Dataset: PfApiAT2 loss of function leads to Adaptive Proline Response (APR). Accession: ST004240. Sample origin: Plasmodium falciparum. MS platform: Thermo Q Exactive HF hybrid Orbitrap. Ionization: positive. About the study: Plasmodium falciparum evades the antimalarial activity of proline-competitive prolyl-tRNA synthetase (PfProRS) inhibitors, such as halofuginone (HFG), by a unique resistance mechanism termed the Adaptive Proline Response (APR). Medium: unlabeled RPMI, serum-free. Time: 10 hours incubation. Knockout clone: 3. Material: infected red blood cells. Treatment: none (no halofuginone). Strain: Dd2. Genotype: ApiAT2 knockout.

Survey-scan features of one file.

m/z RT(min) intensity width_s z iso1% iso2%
336.310 2.03 1.3e6 2 1 23 -
249.206 2.03 1.2e6 2 1 14 -
540.332 2.04 2.1e6 3 1 40 -
169.086 2.04 7.8e5 5 - - -
600.353 2.04 6.9e5 3 1 33 -
464.430 2.04 6.2e5 2 1 23 -
414.321 2.04 5.2e5 2 1 37 -
225.148 2.04 3.5e5 5 - - -
307.247 2.04 1.5e6 2 1 15 -
400.305 2.04 9.2e5 2 1 24 -
220.082 2.04 6.1e5 2 - - -
366.300 2.04 5.2e5 4 - - -
324.274 2.04 4.1e5 2 - - -
371.123 2.04 3.4e5 3 - - -
285.123 2.04 3.3e5 4 - - -
255.112 2.05 3.1e6 3 1 19 -
166.086 2.05 7.1e5 2 - - -
382.315 2.05 5.4e5 3 - - -
291.252 2.05 4.3e5 4 - - -
392.242 2.05 3.6e5 2 - - -
341.149 2.05 3.5e5 3 - - -
123.081 2.06 1.7e6 7 - - -
291.216 2.06 1.5e6 2 1 19 -
200.201 2.06 1.2e6 2 - - -
198.102 2.06 1.1e6 3 2 26 -
251.164 2.06 7.8e5 5 1 20 -
101.060 2.06 6.3e5 3 - - -
324.289 2.06 6.1e5 3 - - -
267.159 2.06 6.1e5 6 - - -
380.336 2.06 5.7e5 2 - - -
97.065 2.06 5.2e5 8 - - -
298.273 2.06 4.6e5 2 - - -
394.352 2.06 4.4e5 2 - - -
139.111 2.06 4.1e5 7 - - -
233.174 2.06 3.8e5 2 - - -
363.310 2.06 3.8e5 3 - - -
236.162 2.06 3.5e5 2 - - -
277.237 2.06 3.5e5 2 - - -
408.368 2.06 3.3e5 2 - - -
673.285 2.06 2.9e5 4 - - -
599.250 2.06 2.6e5 5 - - -
197.153 2.06 3.2e6 2 1 14 -
109.101 2.06 2.3e6 2 1 9 -
250.177 2.06 2.2e6 2 1 13 -
254.211 2.06 1.9e6 2 1 18 -
95.086 2.06 1.7e6 2 - - -
161.132 2.06 1.5e6 2 - - -
631.275 2.06 1.5e6 2 1 34 13
268.227 2.06 1.4e6 2 1 26 -
151.148 2.06 1.1e6 2 - - -
444.331 2.06 9.9e5 2 1 31 -
119.086 2.06 9.6e5 2 - - -
155.106 2.06 9.4e5 3 - - -
370.331 2.06 8.2e5 2 1 23 -
361.139 2.06 8.0e5 3 1 20 -
121.101 2.06 7.9e5 3 - - -
229.193 2.06 7.8e5 2 - - -
215.164 2.06 7.8e5 2 - - -
115.076 2.06 7.8e5 3 - - -
183.078 2.06 7.3e5 2 - - -
141.091 2.06 7.0e5 5 - - -
613.265 2.06 6.8e5 2 1 46 -
293.195 2.06 6.5e5 2 - - -
183.101 2.06 6.5e5 7 - - -
348.289 2.06 6.5e5 3 1 34 -
296.258 2.06 6.4e5 2 - - -
375.154 2.06 6.2e5 2 - - -
424.363 2.06 6.2e5 2 - - -
645.291 2.06 6.1e5 2 1 33 -
258.206 2.06 5.9e5 2 - - -
151.112 2.06 5.9e5 3 - - -
97.101 2.06 5.5e5 2 - - -
123.117 2.06 5.4e5 3 - - -
135.117 2.06 5.4e5 2 - - -
345.144 2.06 5.3e5 5 - - -
165.164 2.06 4.9e5 2 - - -
482.228 2.06 4.5e5 2 1 33 -
107.086 2.06 4.5e5 3 - - -
85.065 2.06 4.3e5 3 - - -
581.238 2.06 4.3e5 2 - - -
440.358 2.06 4.0e5 2 - - -
640.535 2.06 4.0e5 2 - - -
308.243 2.06 3.8e5 2 - - -
266.172 2.06 3.8e5 2 - - -
331.128 2.06 3.8e5 2 - - -
235.154 2.06 3.8e5 2 - - -
496.207 2.06 3.7e5 2 - - -
308.294 2.06 3.5e5 6 - - -
221.190 2.06 3.5e5 2 - - -
234.162 2.06 3.4e5 2 - - -
494.192 2.06 3.3e5 7 - - -
154.086 2.06 3.3e5 4 - - -
99.081 2.06 3.1e5 2 - - -
127.075 2.06 3.1e5 7 - - -
149.096 2.06 3.0e5 6 - - -
612.503 2.06 2.9e5 2 - - -
377.323 2.06 2.7e5 6 - - -
225.185 2.06 2.7e5 2 - - -
502.374 2.06 2.7e5 2 - - -
628.383 2.06 3.0e6 2 1 31 10
672.410 2.06 2.6e6 2 1 48 11
584.358 2.06 2.3e6 2 1 34 9
716.435 2.06 2.1e6 2 1 46 13
333.144 2.06 1.7e6 2 1 18 -
163.133 2.06 1.7e6 108 - - -
732.446 2.06 1.4e6 2 1 55 14
688.419 2.06 1.4e6 2 1 47 -
776.471 2.06 1.4e6 2 1 54 19
229.180 2.06 1.3e6 2 1 17 -
372.346 2.06 1.0e6 2 1 20 -
133.101 2.06 1.0e6 2 - - -
488.358 2.06 9.9e5 2 1 39 -
350.305 2.06 9.2e5 3 1 26 22
480.295 2.06 8.5e5 2 1 38 -
198.052 2.06 7.2e5 2 - - -
137.096 2.06 7.1e5 3 - - -
438.378 2.06 6.9e5 2 - - -
147.117 2.06 6.7e5 2 - - -
437.373 2.06 6.7e5 2 - - -
209.117 2.06 6.4e5 4 - - -
239.200 2.06 6.3e5 2 - - -
368.315 2.06 6.1e5 5 - - -
169.122 2.06 5.3e5 3 - - -
282.204 2.06 5.1e5 2 - - -
576.410 2.06 4.7e5 2 - - -
208.169 2.06 4.5e5 2 - - -
528.234 2.06 4.4e5 2 - - -
149.132 2.06 4.4e5 2 - - -
105.070 2.06 4.2e5 2 - - -
377.170 2.06 4.1e5 2 - - -
482.405 2.06 4.1e5 2 - - -
172.169 2.06 4.0e5 2 - - -
458.347 2.06 3.8e5 2 - - -
552.483 2.06 3.8e5 2 - - -
347.159 2.06 3.7e5 3 - - -
245.174 2.06 3.3e5 2 - - -
391.149 2.06 3.2e5 2 - - -
270.242 2.06 3.1e5 3 - - -
512.415 2.06 3.1e5 2 - - -
249.184 2.06 2.9e5 7 - - -
238.216 2.06 2.9e5 2 - - -
111.117 2.06 2.7e5 2 - - -
183.174 2.06 2.7e5 3 - - -
72.043 2.06 2.7e5 2 - - -
288.253 2.06 2.5e5 2 - - -
179.143 2.07 2.7e6 2 1 13 -
200.164 2.07 2.5e6 2 1 11 -
181.026 2.07 2.1e6 2 - - -
147.931 2.07 1.6e6 2 - - -
149.931 2.07 1.2e6 2 - - -
186.149 2.07 1.1e6 2 - - -
760.461 2.07 8.7e5 2 1 45 -
532.384 2.07 8.6e5 2 1 37 -
353.047 2.07 8.4e5 2 - - -
377.045 2.07 8.4e5 1 - - -
240.195 2.07 7.6e5 2 - - -
190.957 2.07 7.0e5 2 - - -
188.957 2.07 6.7e5 2 - - -
183.138 2.07 5.5e5 2 - - -
245.138 2.07 5.1e5 2 - - -
280.263 2.07 5.1e5 2 - - -
468.389 2.07 5.1e5 2 - - -
752.398 2.07 4.6e5 2 1 63 -
125.096 2.07 3.9e5 8 - - -
596.509 2.07 3.9e5 2 - - -
107.070 2.07 3.6e5 16 - - -
684.560 2.07 3.4e5 2 - - -
180.174 2.07 3.3e5 2 - - -
335.221 2.07 3.3e5 2 - - -
794.409 2.07 3.1e5 3 - - -
526.431 2.07 2.6e5 2 - - -
300.289 2.07 2.5e6 2 1 14 -
326.305 2.07 2.1e6 3 1 25 -
601.519 2.07 1.5e6 3 1 49 -
369.351 2.07 1.3e6 4 - - -
227.212 2.07 1.2e6 2 - - -
599.503 2.07 1.1e6 2 1 44 -
181.159 2.07 9.8e5 3 - - -
118.065 2.07 9.5e5 13 - - -
198.149 2.07 8.1e5 2 - - -
524.322 2.07 8.1e5 2 1 40 -
81.070 2.07 7.5e5 2 - - -
129.091 2.07 7.0e5 2 - - -
436.269 2.07 6.9e5 2 - - -
272.221 2.07 6.3e5 2 - - -
199.169 2.07 5.9e5 2 - - -
111.081 2.07 5.9e5 4 - - -
163.148 2.07 5.6e5 2 - - -
172.133 2.07 5.5e5 3 - - -
273.253 2.07 5.4e5 3 - - -
73.065 2.07 5.4e5 4 - - -
212.092 2.07 5.0e5 4 - - -
401.341 2.07 4.9e5 3 1 42 -
83.086 2.07 4.7e5 2 - - -
597.488 2.07 4.6e5 2 1 47 -
568.348 2.07 4.5e5 2 - - -
314.305 2.07 4.3e5 2 - - -
627.534 2.07 4.1e5 3 1 54 -
165.127 2.07 3.7e5 2 - - -
71.049 2.07 3.5e5 2 - - -
508.457 2.07 3.2e5 3 - - -
452.394 2.07 3.2e5 2 - - -
546.400 2.07 3.2e5 2 - - -
100.076 2.07 3.1e5 48 - - -
113.096 2.07 2.6e5 3 - - -
603.535 2.08 1.5e6 4 1 45 -
625.518 2.08 8.6e5 2 1 40 -
212.165 2.08 8.5e5 2 - - -
167.106 2.08 6.6e5 11 - - -
575.503 2.08 6.1e5 3 1 51 -
210.185 2.08 5.3e5 2 - - -
230.174 2.08 3.3e5 2 - - -
213.196 2.08 2.6e5 2 - - -
577.518 2.08 9.3e5 7 - - -
623.502 2.08 3.9e5 2 1 34 -
550.628 2.08 3.1e5 7 1 50 -
217.107 2.08 2.8e5 16 - - -
104.107 2.08 2.7e5 13 - - -
74.096 2.09 1.3e6 15 - - -
728.168 2.09 5.0e5 3 1 48 -
651.533 2.09 3.2e5 2 - - -
186.229 2.09 3.1e5 3 - - -
89.060 2.09 2.6e5 12 - - -
339.288 2.10 2.1e6 16 - - -
130.159 2.10 1.8e6 2 1 11 -
313.273 2.10 1.2e6 14 - - -
341.304 2.10 4.9e5 15 - - -
337.273 2.10 4.5e5 12 - - -
605.550 2.10 4.1e5 7 - - -
578.522 2.10 3.9e5 8 1 31 -
760.583 2.10 2.9e5 3 - - -
611.543 2.10 2.7e5 14 - - -
634.539 2.10 5.3e5 17 - - -
122.081 2.10 2.6e5 8 - - -
166.097 2.11 2.9e5 17 - - -
74.096 2.11 2.3e6 1 - - -
638.571 2.11 1.4e6 16 1 43 -
612.555 2.11 1.2e6 16 1 40 12
636.555 2.11 8.5e5 16 1 42 -
610.539 2.11 5.6e5 16 - - -
662.571 2.11 3.3e5 6 - - -
130.159 2.12 1.7e6 1 - - -
340.292 2.12 5.3e5 14 - - -
660.555 2.12 5.1e5 16 1 43 -
83.060 2.12 3.4e5 7 - - -
214.100 2.12 2.6e5 7 - - -
164.092 2.12 2.6e5 19 - - -
159.030 2.13 4.2e5 10 - - -
214.079 2.13 2.8e5 21 - - -
130.159 2.14 1.7e6 1 - - -
165.087 2.14 3.0e5 10 - - -
147.076 2.14 2.6e5 13 - - -
203.220 2.15 5.2e5 7 - - -
74.096 2.15 2.3e6 1 - - -
207.159 2.16 7.1e5 5 1 11 -
146.081 2.16 2.9e5 16 - - -
446.053 2.16 2.6e5 9 - - -
230.140 2.16 1.4e6 12 - - -
338.049 2.16 3.4e5 11 - - -
187.218 2.16 2.9e5 4 - - -
284.331 2.17 1.2e6 9 1 23 -
80.948 2.17 5.5e5 15 - - -
170.117 2.17 4.6e5 4 - - -
340.046 2.19 3.4e5 9 - - -
108.081 2.19 5.4e5 8 - - -
265.003 2.20 6.8e5 19 - - -
102.128 2.21 7.8e5 5 - - -
130.159 2.21 1.0e6 3 - - -
640.587 2.23 7.0e5 19 1 40 11
108.081 2.23 4.3e5 21 - - -
250.987 2.28 2.1e6 21 - - -
102.128 2.29 1.1e6 14 - - -
127.050 2.31 3.1e5 9 - - -
158.027 2.32 3.2e6 2 - - -
504.323 2.35 2.4e6 8 1 33 -
532.355 2.35 1.3e6 6 1 32 7
487.297 2.35 1.1e6 9 1 37 -
630.191 2.37 4.1e5 21 - - -
256.227 2.38 1.0e6 6 1 16 -
315.133 2.38 4.5e5 10 1 22 -
301.118 2.39 8.1e5 13 - - -
333.144 2.39 3.3e5 12 1 23 -
158.027 2.39 3.2e6 5 - - -
328.320 2.40 2.9e5 5 - - -
193.159 2.41 3.2e6 5 1 14 -
175.148 2.41 1.7e6 5 1 15 -
250.177 2.41 9.4e5 5 - - -
273.253 2.41 9.1e5 6 1 15 -
229.180 2.41 3.6e5 5 - - -
95.086 2.41 3.7e5 6 - - -
666.131 2.42 7.5e5 13 - - -
109.101 2.42 5.0e5 4 - - -
197.153 2.43 1.1e6 5 1 12 -
179.143 2.43 8.5e5 5 1 14 -
227.183 2.43 6.7e5 4 - - -
215.164 2.43 3.2e5 4 - - -
300.289 2.43 3.0e5 3 1 21 -
161.132 2.44 5.2e5 4 1 13 -
244.190 2.44 2.7e6 4 1 15 -
200.164 2.44 1.2e6 6 1 13 -
207.159 2.44 5.1e5 10 - - -
584.358 2.44 3.0e5 8 - - -
74.352 2.45 3.7e5 2 - - -
123.081 2.48 3.1e5 1 - - -
186.149 2.49 4.1e5 11 1 13 -
697.210 2.49 2.3e6 27 - - -
685.172 2.49 3.1e5 10 1 38 -
74.352 2.50 5.4e5 3 - - -
674.133 2.50 1.1e6 11 1 38 -
74.352 2.52 6.0e5 2 - - -
655.153 2.52 5.3e5 10 - - -
668.187 2.52 3.2e5 8 - - -
667.184 2.53 8.2e5 9 - - -
699.207 2.53 8.3e5 26 - - -
673.182 2.53 4.1e5 9 - - -
653.156 2.54 1.5e6 10 - - -
698.213 2.54 9.4e5 12 - - -
676.131 2.54 4.0e5 10 - - -
74.096 2.56 2.1e6 2 - - -
172.133 2.57 6.0e5 14 - - -
102.128 2.59 5.9e5 5 - - -
102.128 2.62 6.1e5 7 1 8 -
127.050 2.64 8.3e5 13 1 7 4
683.194 2.64 4.3e5 9 1 46 28
630.191 2.64 1.2e6 7 1 43 9
130.159 2.64 7.0e5 6 - - -
361.139 2.64 4.8e5 13 1 22 -
170.117 2.64 4.3e5 13 - - -
628.383 2.64 3.7e5 17 1 35 -
123.081 2.64 3.6e5 19 - - -
212.164 2.65 4.9e5 25 - - -
181.159 2.65 4.0e5 10 1 14 -
199.169 2.65 3.2e5 11 1 16 -
113.035 2.66 3.9e5 11 - - -
251.185 2.69 5.0e5 16 - - -
130.159 2.70 6.4e5 4 - - -
74.352 2.73 5.1e5 4 - - -
74.096 2.74 2.1e6 3 - - -
108.081 2.74 6.2e5 14 - - -
102.128 2.74 4.3e5 5 - - -
355.063 2.76 8.1e5 12 1 23 -
74.352 2.76 7.3e5 2 - - -
675.136 2.76 5.3e5 9 - - -
700.210 2.76 3.3e5 13 1 26 -
74.351 2.76 2.7e5 2 - - -
676.131 2.76 4.0e5 12 - - -
267.097 2.78 4.6e5 5 1 15 -
120.045 2.78 2.9e5 5 - - -
74.096 2.79 1.6e6 5 - - -
674.133 2.79 1.1e6 11 - - -
74.352 2.83 1.6e6 8 - - -
74.463 2.83 5.9e5 4 - - -
74.351 2.83 5.8e5 3 - - -
657.202 2.83 4.9e5 18 - - -
72.460 2.83 4.7e5 4 - - -
656.156 2.83 3.0e5 22 1 17 -
123.081 2.83 2.7e5 3 - - -
655.153 2.84 1.2e6 24 - - -
650.158 2.84 6.3e5 23 - - -
668.187 2.85 8.5e5 21 - - -
616.124 2.85 6.4e5 16 - - -
74.463 2.85 5.3e5 1 - - -
74.574 2.85 4.3e5 8 - - -
72.460 2.85 4.3e5 2 - - -
667.184 2.88 2.1e6 23 - - -
74.351 2.88 5.2e5 3 - - -
673.182 2.88 9.4e5 23 - - -
74.463 2.88 5.5e5 6 - - -
665.168 2.90 2.9e5 13 - - -
74.096 2.91 8.3e5 2 - - -
123.081 2.91 2.6e5 4 - - -
72.460 2.91 4.1e5 2 - - -
616.155 2.93 1.1e6 8 - - -
616.135 2.93 6.5e5 12 1 39 -
74.352 2.94 1.5e6 2 - - -
74.096 2.94 8.0e5 2 - - -
72.460 2.94 4.3e5 9 - - -
74.574 2.94 4.1e5 3 - - -
617.126 2.94 2.7e5 17 - - -
74.351 2.95 5.2e5 4 - - -
74.096 2.97 8.8e5 2 - - -
74.463 2.97 5.2e5 2 - - -
74.574 2.97 3.9e5 9 - - -
123.081 2.97 2.9e5 5 - - -
690.106 2.97 2.7e5 1 1 42 46
74.096 3.00 9.0e5 2 - - -
74.463 3.01 4.6e5 5 - - -
123.081 3.03 3.0e5 8 - - -
670.148 3.03 2.6e5 17 - - -
144.982 3.04 3.1e5 1 - - -
632.170 3.07 1.7e6 30 1 44 11
74.352 3.07 1.2e6 5 - - -
668.146 3.07 1.2e6 27 - - -
685.173 3.07 6.2e5 14 - - -
74.351 3.07 5.0e5 5 - - -
74.096 3.08 1.6e6 5 - - -
127.050 3.08 5.3e5 3 - - -
113.035 3.09 1.0e6 2 - - -
616.216 3.09 2.8e5 7 1 46 -
118.065 3.10 5.7e5 10 - - -
